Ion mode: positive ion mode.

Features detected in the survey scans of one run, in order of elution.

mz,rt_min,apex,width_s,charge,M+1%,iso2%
558.463,14.67,3.5e1,4,-,-,-
654.297,14.67,3.2e1,5,-,-,-
637.270,14.68,8.1e1,10,-,-,-
556.430,14.68,6.0e1,6,-,-,-
584.458,14.68,5.9e1,4,-,-,-
379.288,14.68,3.7e1,5,-,-,-
570.440,14.69,1.0e2,9,-,-,-
186.975,14.69,8.2e1,15,-,-,-
456.430,14.69,5.1e1,5,-,-,-
524.493,14.69,5.0e1,8,-,-,-
580.559,14.69,4.3e1,7,-,-,-
428.399,14.69,3.8e1,4,-,-,-
421.341,14.69,3.5e1,5,-,-,-
469.436,14.69,3.3e1,4,-,-,-
616.430,14.69,3.2e1,4,-,-,-
256.256,14.70,8.2e1,16,-,-,-
410.338,14.70,7.3e1,11,-,-,-
702.488,14.70,4.8e1,5,-,-,-
746.519,14.70,4.5e1,6,-,-,-
439.386,14.70,4.1e1,5,-,-,-
434.354,14.70,3.6e1,6,-,-,-
554.543,14.70,3.4e1,6,-,-,-
380.318,14.71,3.5e1,8,-,-,-
423.332,14.71,3.5e1,4,-,-,-
628.458,14.71,3.4e1,5,-,-,-
286.895,14.71,3.3e1,4,-,-,-
554.436,14.71,3.3e1,4,-,-,-
498.376,14.71,5.9e1,10,-,-,-
530.440,14.71,5.6e1,14,-,-,-
493.440,14.71,5.3e1,4,-,-,-
505.435,14.71,5.2e1,2,-,-,-
615.466,14.71,4.5e1,7,-,-,-
494.446,14.72,8.5e1,15,-,-,-
542.411,14.72,6.2e1,20,-,-,-
526.507,14.72,4.3e1,6,-,-,-
558.473,14.72,3.6e1,4,-,-,-
256.910,14.72,3.1e1,13,-,-,-
424.356,14.73,7.2e1,13,-,-,-
540.421,14.73,5.4e1,10,-,-,-
426.393,14.73,4.7e1,8,-,-,-
562.504,14.74,5.3e1,22,-,-,-
474.381,14.74,3.8e1,11,-,-,-
567.530,14.74,3.2e1,5,-,-,-
528.398,14.75,9.3e1,5,-,-,-
186.976,14.75,9.1e1,3,-,-,-
467.418,14.75,5.0e1,10,-,-,-
463.393,14.75,3.9e1,3,-,-,-
554.528,14.75,3.8e1,6,-,-,-
485.363,14.75,3.7e1,9,-,-,-
476.407,14.76,6.8e1,3,-,-,-
442.420,14.76,4.7e1,13,-,-,-
519.450,14.76,4.1e1,5,-,-,-
379.295,14.76,4.0e1,4,-,-,-
485.370,14.76,3.4e1,4,-,-,-
532.461,14.76,6.6e1,5,-,-,-
560.492,14.76,5.2e1,6,-,-,-
401.269,14.76,4.3e1,12,-,-,-
632.573,14.76,3.8e1,11,-,-,-
487.356,14.76,3.4e1,3,-,-,-
468.439,14.77,1.2e2,4,-,-,-
538.501,14.77,7.4e1,16,-,-,-
408.343,14.77,6.3e1,9,-,-,-
145.954,14.77,4.5e1,34,-,-,-
630.568,14.77,3.8e1,5,-,-,-
380.311,14.77,3.6e1,4,-,-,-
496.457,14.78,7.6e1,6,-,-,-
366.307,14.78,6.1e1,11,1,38,-
554.537,14.78,4.1e1,3,-,-,-
608.583,14.78,3.8e1,6,-,-,-
438.374,14.79,1.0e2,11,-,-,-
442.424,14.79,4.8e1,6,-,-,-
396.328,14.79,4.8e1,3,-,-,-
144.980,14.80,4.3e1,20,-,-,-
445.301,14.80,4.2e1,8,-,-,-
477.400,14.80,4.1e1,11,-,-,-
498.384,14.81,7.1e1,9,-,-,-
408.351,14.81,4.9e1,15,-,-,-
474.391,14.81,4.6e1,11,-,-,-
515.406,14.81,3.7e1,10,-,-,-
158.960,14.81,3.3e1,5,-,-,-
522.470,14.82,6.7e1,5,-,-,-
512.396,14.82,5.9e1,7,-,-,-
451.382,14.82,4.3e1,8,-,-,-
526.521,14.82,3.8e1,3,-,-,-
541.425,14.82,3.6e1,7,-,-,-
650.607,14.82,3.2e1,8,-,-,-
565.517,14.82,4.1e1,4,-,-,-
512.498,14.82,3.2e1,6,-,-,-
588.522,14.83,4.7e1,3,-,-,-
503.409,14.83,3.9e1,10,-,-,-
524.493,14.84,7.3e1,6,-,-,-
456.429,14.84,6.5e1,6,-,-,-
493.429,14.84,5.9e1,5,-,-,-
442.417,14.84,5.7e1,3,-,-,-
628.476,14.84,5.6e1,5,-,-,-
568.554,14.84,4.4e1,5,-,-,-
644.458,14.84,3.2e1,11,-,-,-
270.274,14.85,1.4e2,10,-,-,-
504.429,14.85,1.0e2,11,-,-,-
410.333,14.85,8.0e1,2,-,-,-
366.304,14.85,7.5e1,4,-,-,-
283.274,14.85,7.2e1,12,-,-,-
540.426,14.85,5.2e1,3,-,-,-
622.597,14.85,4.8e1,7,-,-,-
437.370,14.85,3.5e1,5,-,-,-
577.515,14.85,3.3e1,2,-,-,-
438.378,14.86,9.6e1,17,-,-,-
464.404,14.86,9.5e1,41,-,-,-
584.453,14.86,5.7e1,8,-,-,-
558.479,14.86,4.9e1,7,-,-,-
563.502,14.86,4.2e1,5,-,-,-
517.435,14.86,3.6e1,4,-,-,-
379.289,14.86,3.5e1,3,-,-,-
449.366,14.86,3.3e1,7,-,-,-
620.577,14.87,5.2e1,12,-,-,-
436.367,14.87,4.7e1,6,-,-,-
380.316,14.87,4.1e1,7,-,-,-
581.552,14.87,3.9e1,7,-,-,-
662.619,14.87,3.8e1,4,-,-,-
579.544,14.87,3.2e1,4,-,-,-
564.519,14.87,6.9e1,11,-,-,-
453.392,14.87,6.1e1,3,-,-,-
455.419,14.87,6.0e1,15,-,-,-
462.388,14.87,5.9e1,27,-,-,-
491.420,14.87,5.8e1,8,-,-,-
632.579,14.87,4.5e1,5,-,-,-
636.615,14.87,3.7e1,4,-,-,-
241.881,14.87,3.5e1,22,-,-,-
549.485,14.87,3.5e1,3,-,-,-
672.484,14.87,3.4e1,6,-,-,-
421.341,14.87,3.3e1,4,-,-,-
499.384,14.88,3.9e1,3,-,-,-
644.588,14.88,3.2e1,5,-,-,-
526.409,14.89,1.1e2,14,-,-,-
495.451,14.89,6.1e1,7,-,-,-
421.333,14.89,4.3e1,13,-,-,-
439.381,14.89,4.2e1,9,-,-,-
646.585,14.89,4.2e1,9,-,-,-
271.276,14.89,3.5e1,14,-,-,-
441.335,14.89,3.5e1,3,-,-,-
457.436,14.89,3.2e1,4,-,-,-
591.536,14.89,3.2e1,9,-,-,-
424.360,14.90,7.8e1,9,-,-,-
479.419,14.90,6.4e1,12,-,-,-
544.463,14.90,6.0e1,14,-,-,-
469.439,14.90,6.0e1,8,-,-,-
540.511,14.90,5.1e1,3,-,-,-
453.400,14.90,5.1e1,3,-,-,-
445.299,14.90,4.3e1,5,-,-,-
547.472,14.90,4.3e1,8,-,-,-
450.389,14.91,6.6e1,36,-,-,-
602.530,14.91,5.3e1,4,-,-,-
537.489,14.91,4.8e1,4,-,-,-
633.567,14.91,3.4e1,4,-,-,-
448.367,14.92,5.3e1,15,-,-,-
561.491,14.92,4.1e1,14,-,-,-
659.482,14.92,4.0e1,8,-,-,-
703.504,14.92,3.4e1,4,-,-,-
411.346,14.93,3.9e1,11,-,-,-
474.382,14.93,3.7e1,3,-,-,-
490.418,14.93,1.0e2,23,-,-,-
467.412,14.93,7.7e1,4,-,-,-
498.384,14.93,7.7e1,5,-,-,-
572.409,14.93,5.8e1,5,-,-,-
551.509,14.93,5.4e1,11,-,-,-
790.544,14.93,4.4e1,23,-,-,-
412.375,14.93,3.2e1,7,-,-,-
459.337,14.93,3.2e1,4,-,-,-
391.277,14.93,3.1e1,9,-,-,-
410.333,14.94,8.0e1,4,-,-,-
580.547,14.94,6.5e1,15,-,-,-
511.472,14.94,5.4e1,10,-,-,-
335.269,14.94,5.1e1,5,-,-,-
499.375,14.94,4.2e1,3,-,-,-
428.403,14.94,3.8e1,5,-,-,-
434.353,14.94,3.4e1,12,-,-,-
461.365,14.94,3.2e1,8,-,-,-
542.420,14.95,8.6e1,7,-,-,-
658.471,14.95,7.4e1,8,-,-,-
493.437,14.95,6.7e1,14,-,-,-
465.400,14.95,6.5e1,2,-,-,-
568.547,14.95,4.9e1,6,-,-,-
425.353,14.95,3.6e1,4,-,-,-
537.499,14.96,6.0e1,3,-,-,-
746.524,14.96,5.4e1,15,1,63,-
646.596,14.96,5.0e1,3,-,-,-
477.394,14.96,3.9e1,5,-,-,-
447.350,14.96,3.4e1,4,-,-,-
489.404,14.96,3.1e1,6,-,-,-
380.313,14.97,6.0e1,27,-,-,-
426.390,14.97,4.8e1,8,-,-,-
516.429,14.98,7.6e1,26,-,-,-
477.403,14.98,5.2e1,11,-,-,-
514.420,14.98,4.8e1,10,-,-,-
545.457,14.98,4.4e1,4,-,-,-
541.425,14.98,3.9e1,5,-,-,-
503.417,14.98,3.6e1,5,-,-,-
498.375,14.98,8.8e1,9,-,-,-
531.430,14.98,5.7e1,7,-,-,-
622.598,14.98,5.1e1,2,-,-,-
